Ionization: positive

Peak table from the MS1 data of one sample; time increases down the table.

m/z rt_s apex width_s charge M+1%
316.159 376 2.4e1 4 - -
331.084 377 3.8e1 5 - -
509.147 378 3.5e1 4 - -
711.198 378 2.4e1 3 - -
415.170 378 1.9e1 4 - -
430.130 379 8.5e1 6 - -
431.133 379 4.4e1 3 - -
161.131 379 3.4e1 4 - -
413.138 379 3.0e1 4 - -
215.163 379 1.9e1 4 - -
179.143 380 6.3e1 5 - -
128.953 380 5.6e1 10 - -
422.278 380 2.6e1 3 - -
197.154 380 2.5e1 4 - -
112.016 380 2.4e1 36 - -
806.336 380 1.9e1 4 - -
613.160 380 4.1e1 4 - -
257.228 380 3.2e1 5 - -
896.279 380 2.4e1 6 - -
714.298 381 4.3e1 3 - -
283.242 381 3.8e1 4 - -
847.253 381 3.6e1 4 - -
684.358 381 3.3e1 4 - -
643.370 381 3.1e1 3 - -
515.117 381 4.2e1 3 - -
457.114 382 4.4e1 4 - -
112.014 382 2.6e1 5 - -
669.182 382 7.7e1 5 1 39
478.147 383 5.2e1 5 - -
442.267 383 5.4e1 4 - -
605.288 384 4.4e1 4 - -
547.288 385 7.9e1 4 - -
600.345 385 2.4e1 5 - -
255.211 386 5.4e1 3 - -
281.225 386 4.5e1 5 - -
195.139 386 2.9e1 4 - -
141.958 387 4.1e1 5 - -
111.986 388 2.2e1 12 - -
729.199 389 6.6e1 4 - -
405.117 389 3.5e1 6 - -
186.958 390 3.8e1 47 - -
141.960 395 3.5e1 10 - -
130.967 396 5.8e1 58 - -
315.233 398 6.2e1 6 - -
801.293 398 4.2e1 5 - -
764.402 398 4.0e1 7 - -
769.361 398 7.0e1 5 - -
770.346 398 4.4e1 5 - -
301.253 398 4.2e1 5 - -
1461.621 398 3.7e1 6 - -
271.208 398 2.6e1 3 - -
566.205 398 1.9e1 4 - -
729.369 399 4.4e1 5 - -
141.958 401 3.5e1 5 - -
317.248 403 2.0e1 5 - -
821.231 407 2.2e1 6 - -
285.171 409 1.9e1 9 - -
661.161 414 2.0e1 3 - -
141.960 415 4.3e1 27 - -
113.964 416 6.1e1 135 - -
415.158 418 3.2e1 5 - -
652.210 421 2.5e1 3 - -
557.161 422 6.4e1 5 - -
616.290 422 3.0e1 7 - -
141.963 423 3.5e1 9 - -
110.018 424 2.3e1 9 - -
330.071 425 3.6e1 4 - -
714.059 425 3.3e1 4 - -
128.952 425 5.9e1 51 - -
1461.531 425 3.8e1 5 - -
549.132 425 3.5e1 6 1 54
430.000 425 2.2e1 4 - -
601.322 426 2.9e1 3 - -
1462.006 426 2.1e1 4 - -
712.216 427 2.9e1 3 - -
353.218 428 3.7e1 3 - -
267.069 428 3.6e1 5 - -
908.296 429 2.2e1 3 - -
301.070 430 3.6e1 5 - -
385.154 430 7.8e1 7 - -
387.149 430 4.1e1 6 - -
681.427 430 3.9e1 5 - -
585.418 430 3.3e1 3 - -
693.361 430 2.0e1 4 - -
257.190 431 7.9e1 4 - -
159.117 431 6.0e1 6 1 10
374.289 431 5.9e1 7 - -
177.129 431 5.5e1 5 - -
487.344 431 5.2e1 3 - -
367.187 431 5.0e1 7 - -
311.219 431 4.5e1 5 - -
213.149 431 4.1e1 7 - -
133.104 431 3.8e1 4 - -
695.399 431 3.7e1 4 - -
346.261 431 3.4e1 6 - -
594.277 431 3.2e1 5 - -
732.352 431 2.5e1 6 - -
505.352 431 8.8e1 3 - -
266.062 431 8.2e1 6 - -
708.371 431 5.5e1 4 - -
621.442 431 4.2e1 3 - -
135.117 431 3.0e1 6 - -
1091.512 431 2.8e1 3 1 96
604.427 431 2.1e1 4 - -
265.217 431 2.0e1 5 - -
360.274 432 4.3e1 6 - -
112.015 434 3.1e1 26 - -
297.221 435 3.2e1 3 - -
331.078 435 3.5e1 3 - -
137.131 436 2.0e1 6 - -
319.978 437 4.3e1 5 - -
128.950 437 4.1e1 3 - -
549.136 438 3.7e1 4 - -
549.143 439 3.9e1 5 - -
331.075 439 2.6e1 3 - -
169.981 440 1.9e1 5 - -
111.983 441 2.3e1 10 - -
128.953 442 5.0e1 17 - -
186.960 442 4.3e1 13 - -
226.178 444 2.3e1 2 - -
110.018 445 2.0e1 18 - -
401.182 446 5.3e1 5 - -
100.507 448 2.1e1 4 - -
112.017 450 2.9e1 4 - -
165.130 451 8.5e1 4 1 21
141.960 451 3.3e1 7 - -
251.127 451 2.5e1 7 - -
238.067 452 3.2e1 5 - -
323.085 452 5.8e1 4 - -
238.062 453 4.1e1 4 - -
123.114 453 2.5e1 3 - -
283.065 453 2.2e1 5 - -
617.302 453 2.1e1 2 - -
147.116 453 8.1e1 5 - -
613.302 453 7.6e1 4 - -
211.129 453 2.3e1 4 - -
614.315 453 2.3e1 4 - -
362.290 455 4.3e1 7 - -
525.144 456 2.2e1 5 - -
307.085 456 8.8e1 7 1 26
186.959 456 2.6e1 5 - -
607.459 456 2.1e1 5 - -
267.068 457 3.9e1 4 - -
151.112 457 3.1e1 6 - -
696.394 457 2.1e1 5 - -
125.096 457 1.9e1 4 - -
213.150 457 8.4e1 5 - -
177.128 457 6.5e1 6 - -
376.306 457 6.4e1 8 - -
489.362 457 5.7e1 6 - -
685.451 457 4.7e1 4 - -
712.399 457 4.6e1 4 - -
348.274 457 3.6e1 7 - -
1100.545 457 3.3e1 4 - -
167.146 457 3.0e1 12 - -
1098.551 457 2.6e1 3 - -
171.103 457 2.4e1 5 - -
723.410 457 2.2e1 3 - -
253.076 457 2.0e1 4 - -
507.362 458 8.5e1 5 - -
159.118 458 6.6e1 7 - -
301.253 458 3.5e1 6 - -
596.307 458 3.0e1 6 - -
721.423 458 2.3e1 3 - -
165.129 458 3.9e1 4 - -
521.301 458 2.6e1 7 - -
481.316 459 4.5e1 4 - -
603.314 459 2.7e1 3 - -
496.217 460 5.0e1 3 - -
198.156 460 3.0e1 3 - -
141.958 460 2.8e1 7 - -
239.070 461 3.0e1 5 - -
427.195 462 2.6e1 6 - -
749.303 463 5.8e1 5 - -
273.082 463 5.5e1 7 - -
135.118 463 5.4e1 9 - -
310.093 463 2.6e1 7 - -
489.242 463 2.2e1 3 - -
1462.696 463 2.1e1 4 - -
751.306 463 1.9e1 5 - -
119.086 463 8.7e1 6 1 14
137.133 463 7.7e1 6 - -
133.101 463 7.2e1 8 1 10
452.219 463 6.8e1 4 - -
480.231 463 5.4e1 5 - -
105.070 463 3.9e1 6 - -
504.218 463 3.5e1 4 - -
467.267 463 3.0e1 5 - -
761.303 463 2.6e1 4 - -
137.096 463 2.1e1 4 - -
718.367 463 2.1e1 3 - -
121.104 464 4.1e1 3 - -
123.081 464 2.5e1 4 - -
141.962 466 4.3e1 5 - -
111.980 467 2.8e1 6 - -
186.958 468 3.8e1 16 - -
128.954 471 4.6e1 4 - -
141.959 472 3.9e1 10 - -
680.270 477 5.0e1 5 - -
602.354 477 6.1e1 5 - -
